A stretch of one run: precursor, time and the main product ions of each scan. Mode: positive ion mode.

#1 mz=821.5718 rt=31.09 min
113.0680: 1296
115.0696: 1066
117.0913: 2028
133.0839: 5789
265.1654: 1560
274.1805: 1322
309.1909: 1146
313.3068: 3410
314.3097: 2010
341.7742: 2035
342.2653: 1621
344.2504: 917
353.2162: 1516
357.3357: 2838
358.3329: 1480
364.2779: 1287
385.8028: 1463
813.0406: 2379
813.5425: 6407
814.0499: 3694
816.0062: 917
821.5696: 10000

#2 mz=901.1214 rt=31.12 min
99.0686: 5068
101.0813: 7261
130.0643: 5205
281.1065: 6304
283.2205: 4932
305.1355: 5068
335.2499: 6851
342.3315: 10000
376.2275: 6304
381.2484: 5752
385.3058: 5068
393.2027: 8770
422.3086: 5752
457.3179: 5068
528.4627: 6987
569.4174: 5205
603.5186: 5068
623.5044: 5342
626.1808: 6304
761.6013: 5205
884.6687: 6440
887.6496: 8906

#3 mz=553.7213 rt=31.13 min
91.0501: 959
95.0796: 1015
101.0618: 890
111.1456: 1015
117.0848: 917
133.0801: 973
298.3389: 1321
298.6972: 863
311.2488: 2030
313.2321: 821
313.3009: 1126
327.1958: 1710
356.0643: 946
371.1038: 1307
371.2370: 1113
444.2936: 890
521.4534: 10000
522.4818: 1001
534.4937: 890
550.6217: 4033
551.4422: 4103
551.6177: 2239

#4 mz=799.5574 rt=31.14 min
117.0884: 1902
133.0858: 2313
282.1882: 2074
289.1653: 1091
295.6900: 958
313.3147: 4109
320.2692: 1649
341.7726: 1995
353.2118: 2327
357.3315: 1569
363.7891: 2727
397.2240: 1530
423.2935: 984
463.3969: 1104
529.3198: 1104
551.4366: 1197
606.9286: 997
783.5460: 1316
791.0504: 3152
791.5556: 2288
792.0470: 1449
799.5597: 10000

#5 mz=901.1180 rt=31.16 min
133.0758: 8477
137.1262: 9492
153.0584: 6440
265.9786: 7456
283.1550: 6270
307.2513: 8643
342.1821: 6777
375.1985: 6948
379.2212: 8477
391.3116: 5933
393.2066: 7627
405.0735: 7119
409.3221: 9829
445.8350: 6270
517.3022: 6440
533.3536: 6440
571.3646: 5933
574.6813: 10000
823.0518: 10000
868.5854: 6104
869.5122: 6777
887.8039: 6611

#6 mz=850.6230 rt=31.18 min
259.1648: 2307
271.1865: 2081
279.1727: 1901
292.0604: 4480
292.2360: 3982
300.1779: 3167
322.1142: 2036
399.2319: 2217
415.1658: 2217
496.2947: 1946
521.5563: 2489
525.3942: 2036
526.3774: 3123
527.3698: 2036
542.1636: 3213
547.3782: 2354
551.5013: 2896
583.4081: 3621
584.4194: 2262
834.6072: 2217
835.5090: 3303
850.6308: 10000

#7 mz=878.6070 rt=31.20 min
111.1148: 5728
115.0696: 3467
117.0867: 7744
123.1114: 3225
133.0818: 9033
357.2680: 5000
383.3506: 3225
393.2040: 10000
419.3074: 3547
423.2979: 5161
471.3272: 3953
482.2746: 3225
560.4340: 3306
575.4329: 4194
665.9110: 3628
740.6226: 3872
747.0056: 3792
799.8513: 3547
800.2451: 3467
855.7891: 4597
863.7219: 3628
872.5173: 3872

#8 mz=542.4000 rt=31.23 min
101.0542: 511
105.0708: 344
115.0785: 409
129.0896: 10000
133.0870: 699
287.1435: 306
291.2342: 543
292.0558: 2075
313.3014: 667
327.1938: 1462
339.3041: 312
371.2224: 446
398.2766: 328
399.2331: 538
412.3222: 323
426.1086: 774
522.5197: 339
523.3953: 457
524.3531: 355
539.5454: 387
540.5154: 479
542.3983: 4829

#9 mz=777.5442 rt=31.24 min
115.0700: 900
117.0916: 1845
133.0835: 4327
134.0880: 691
265.1618: 880
309.1959: 900
313.3070: 3555
319.7583: 1607
333.1791: 559
341.7782: 2100
342.2746: 1317
353.2155: 1052
357.3344: 1856
385.8026: 737
397.2475: 813
407.8073: 600
429.8262: 605
612.4919: 646
769.0366: 2257
769.5281: 2257
770.0338: 1301
777.5409: 10000

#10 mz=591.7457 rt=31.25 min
95.0840: 1627
97.0929: 2125
109.0980: 3328
111.1093: 2440
117.0880: 4990
125.1325: 2422
133.0882: 10000
265.1649: 5176
283.1768: 2292
291.2334: 2052
296.3108: 1646
309.1895: 2311
327.1995: 3918
339.3206: 5137
340.3227: 1830
353.2145: 4121
383.3510: 2920
397.2421: 6416
415.2579: 1996
485.3555: 1904
573.3832: 2976
589.4035: 3291

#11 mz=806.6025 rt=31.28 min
119.0443: 956
262.2265: 626
271.2123: 671
305.2490: 1160
306.2471: 1172
313.7347: 740
342.2004: 842
347.2477: 1104
355.2017: 580
356.2108: 626
393.2905: 785
399.2326: 648
420.2451: 558
423.3085: 797
462.2998: 648
481.3479: 2457
482.3398: 1467
539.3943: 1570
540.3855: 591
789.5652: 1775
790.5723: 1923
806.5922: 10000

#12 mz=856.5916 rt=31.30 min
109.0986: 2914
111.1202: 3344
115.0724: 2179
133.0854: 10000
274.1721: 2700
295.3033: 2208
295.6826: 2148
296.2010: 2516
307.2538: 2208
318.2017: 1994
339.3250: 3037
357.3747: 2117
383.3475: 2883
384.3569: 2333
397.2345: 2333
399.3062: 2270
441.2698: 3006
678.6028: 2148
765.7800: 2945
848.1205: 2056
849.0689: 4603
851.0618: 2455

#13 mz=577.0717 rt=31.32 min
95.0822: 3159
97.0963: 5449
109.1001: 8856
111.1157: 2725
117.0815: 3066
131.0715: 3561
133.0852: 10000
283.1737: 5297
283.2623: 9661
284.2643: 4119
309.1924: 5729
321.2781: 2602
327.1993: 5852
339.3199: 7648
383.3425: 7712
397.2568: 4057
416.2849: 2725
459.2773: 4831
485.3016: 3066
503.2976: 3994
547.3362: 3903
559.4546: 3591

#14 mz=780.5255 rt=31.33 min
107.0829: 1170
265.1939: 1192
271.6999: 1324
292.7203: 2450
309.2747: 10000
314.7241: 1854
329.7422: 1259
333.1864: 1501
335.7693: 1236
343.7153: 1170
366.2682: 1523
377.2046: 2163
421.2407: 1479
423.2465: 1722
457.3214: 2031
509.4141: 1545
522.5813: 1236
529.3908: 1655
549.8323: 1281
767.5896: 2605
772.0102: 1810
780.5264: 9780

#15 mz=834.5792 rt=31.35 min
109.0942: 1446
115.0706: 2016
133.0861: 4580
283.1646: 2097
339.3210: 3218
357.1397: 1771
377.2856: 1710
383.3499: 5577
384.3417: 1812
397.2471: 2770
418.1403: 1405
421.3250: 1771
459.2766: 1385
486.8636: 1385
753.5732: 1303
755.5287: 2667
819.5867: 1771
826.0656: 1486
826.5410: 3257
827.0392: 1283
827.5182: 1323
834.5765: 10000

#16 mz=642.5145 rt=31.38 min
95.0831: 185
109.0954: 139
117.0914: 111
262.1905: 151
279.2227: 115
281.1903: 107
291.2281: 119
301.2693: 820
302.2865: 183
313.2190: 110
367.2324: 119
425.3205: 108
442.3218: 121
451.3513: 111
459.2690: 217
477.3580: 131
496.3650: 128
535.4290: 147
593.8054: 110
621.4021: 134
640.5363: 163
642.5123: 10000

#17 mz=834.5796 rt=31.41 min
95.0843: 2438
97.0949: 2008
109.1015: 2856
111.1137: 1604
117.0891: 3012
119.0877: 1539
133.0852: 7654
265.1705: 1500
277.2893: 1591
317.6966: 2464
339.3175: 3977
353.2192: 2126
354.7788: 1682
383.3452: 4145
515.3339: 1565
755.5346: 1695
756.0391: 1630
826.0680: 1526
826.5649: 2842
827.0671: 5124
827.5560: 2804
834.5832: 10000

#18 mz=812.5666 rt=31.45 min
95.0782: 2232
111.1131: 1254
113.0620: 1170
133.0844: 6268
134.0899: 1187
295.2936: 1613
295.6816: 2115
296.1929: 1487
309.2002: 2047
326.2183: 1304
339.3230: 3075
340.3244: 1781
353.2175: 1521
383.3503: 1429
384.3570: 1221
406.2472: 1295
804.0458: 3092
804.5427: 8034
805.0565: 4254
805.5527: 2925
807.5284: 1229
812.5646: 10000

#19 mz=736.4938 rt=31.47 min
117.0885: 1242
133.0848: 4097
265.1602: 1119
309.1890: 1013
313.3070: 2688
314.3131: 807
341.7756: 965
342.2807: 827
353.2171: 771
357.3335: 2471
363.7885: 770
612.8698: 712
613.3799: 684
725.0062: 1747
725.5057: 4082
726.0017: 2301
727.4731: 775
733.5090: 4985
733.8268: 726
734.0148: 10000
734.5161: 5112
736.4981: 2788

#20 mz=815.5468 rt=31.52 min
100.0426: 5332
260.1696: 7332
266.2076: 5000
279.2320: 5999
287.1452: 5442
291.2237: 10000
297.2333: 4889
309.2145: 5442
339.3046: 6220
343.2692: 5442
357.7648: 6887
366.3144: 5442
438.2527: 6220
448.3103: 4889
459.2799: 4775
465.3360: 7108
561.5129: 5332
700.3805: 5999
701.4068: 6220
729.5413: 6220
799.5853: 8552
800.6104: 5000

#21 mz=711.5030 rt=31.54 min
117.0886: 2601
133.0845: 5008
265.1639: 996
295.6903: 716
309.1886: 1031
313.3091: 2974
314.3113: 770
319.7616: 903
341.7737: 1895
342.2713: 727
353.2139: 1072
357.3345: 2845
363.7872: 1243
364.2834: 847
385.7999: 726
397.2411: 716
590.8610: 1364
591.3649: 727
702.9855: 4544
703.4894: 3547
703.9892: 1985
711.4987: 10000

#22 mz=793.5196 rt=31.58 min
109.0982: 5612
156.1346: 4390
299.2456: 4880
305.7390: 4390
314.2382: 5041
322.7442: 4798
335.2365: 6750
339.3156: 4635
342.1827: 4717
357.7485: 6587
377.2052: 4635
379.2603: 4472
393.1918: 10000
437.2119: 7969
444.3170: 5041
467.3469: 5694
555.4106: 5449
745.3992: 6342
777.5217: 4880
789.4300: 5694
789.7542: 4472
790.4548: 6587

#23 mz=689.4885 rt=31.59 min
117.0882: 1943
129.0851: 1107
133.0849: 6699
265.1554: 1622
283.1722: 1252
309.1855: 2952
313.3083: 3865
320.2658: 1346
341.7779: 1447
342.2709: 1177
344.2325: 1405
353.2113: 3132
357.3321: 5410
358.3326: 1177
363.7834: 1564
401.3537: 1710
635.3921: 1177
680.9631: 3062
681.4688: 2751
681.9836: 2336
687.5256: 1365
689.4950: 10000

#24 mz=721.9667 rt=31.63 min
117.0821: 971
133.0861: 1002
262.1280: 1169
270.7214: 1273
299.7216: 1722
305.2316: 1315
306.1443: 971
306.2485: 1461
308.2609: 1033
311.1834: 1796
313.3106: 1138
405.3601: 1315
444.8287: 1064
452.3302: 1138
510.3862: 1180
587.4659: 1263
679.4595: 1367
702.5297: 1816
703.5083: 1899
707.5096: 2087
718.5552: 2903
719.5359: 10000

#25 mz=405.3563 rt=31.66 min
94.0723: 5733
96.1040: 5332
106.0639: 6533
109.1128: 5200
110.0976: 4932
111.1436: 6669
115.0728: 6269
143.1361: 6934
146.0595: 6934
165.1373: 5332
270.0195: 4800
279.2122: 5068
281.2380: 10000
283.2670: 9471
299.2344: 8134
300.2747: 5068
316.0332: 5600
365.2968: 4932
369.2756: 5068
371.3441: 6401
386.3155: 6533
403.2810: 6401

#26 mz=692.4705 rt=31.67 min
111.1139: 1434
117.0882: 2766
133.0835: 10000
254.1405: 1554
265.1590: 1534
295.6871: 1456
309.1886: 3406
313.3078: 7378
314.3079: 2654
357.3310: 4819
358.3394: 1715
364.2812: 1876
377.2096: 1764
680.9753: 1512
681.4734: 6606
681.9719: 3472
683.4502: 2190
683.9604: 2101
689.4854: 4751
689.9883: 9751
690.4927: 4661
692.4691: 5479

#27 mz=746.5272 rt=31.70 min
95.0807: 588
109.1009: 980
111.1168: 992
117.0860: 973
133.0855: 2843
265.1622: 680
295.6840: 899
309.1849: 487
339.3257: 1980
354.7831: 752
355.2790: 621
376.7927: 579
383.3462: 1552
397.2387: 593
398.8068: 530
612.8734: 730
613.3684: 728
738.0078: 3440
738.5098: 2498
739.0132: 1598
739.5069: 810
746.5220: 10000

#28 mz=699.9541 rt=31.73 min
97.0677: 1479
115.0844: 5220
291.2188: 3901
293.2424: 2439
309.2708: 5820
310.2730: 2325
311.2982: 1350
313.3083: 2927
357.3323: 1479
358.2728: 1317
405.3476: 10000
406.3505: 1854
423.3622: 1724
424.3616: 2603
503.2854: 1415
519.3762: 1528
537.3939: 1350
558.4286: 1724
680.4984: 2261
683.5322: 2163
684.5286: 2097
697.5203: 5186

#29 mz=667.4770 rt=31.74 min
117.0880: 4167
133.0844: 10000
177.1123: 1191
265.1641: 2603
295.6886: 1583
309.1885: 2268
313.3069: 5903
314.3095: 1373
319.7596: 1186
327.2012: 1255
341.7712: 1824
353.2153: 2290
357.3313: 5146
358.3411: 1060
363.7874: 1730
397.2419: 1472
546.8352: 1721
547.3361: 1030
658.9614: 4485
659.4619: 2708
659.9662: 1741
667.4696: 5293

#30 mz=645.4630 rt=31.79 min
117.0895: 3535
133.0842: 10000
265.1626: 1858
269.2849: 1154
283.1793: 1156
295.6873: 1399
309.1890: 2253
313.3082: 5269
314.3101: 1569
341.7758: 2654
353.2144: 2418
357.3333: 4136
358.3435: 1353
363.7809: 1833
397.2360: 1748
516.3092: 1026
524.8233: 1691
525.3144: 1102
635.3768: 952
636.9472: 2888
637.4507: 1797
645.4622: 4473

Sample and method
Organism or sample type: Bacteria (unidentified marine isolate)
Acquired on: micrOTOF-Q II
Study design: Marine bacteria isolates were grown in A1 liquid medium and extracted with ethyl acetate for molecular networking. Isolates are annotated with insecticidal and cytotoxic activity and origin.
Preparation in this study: Cultures in A1 liquid medium extracted with ethyl acetate; reverse phase C18 LC-MS on micrOTOF-Q II, electrospray positive mode.
Sample: material: bacterial culture extract; insecticidal activity class: C; extract: ethyl acetate; medium: A1 liquid medium; method: C18 reverse phase, ESI positive, micrOTOF-Q II
Data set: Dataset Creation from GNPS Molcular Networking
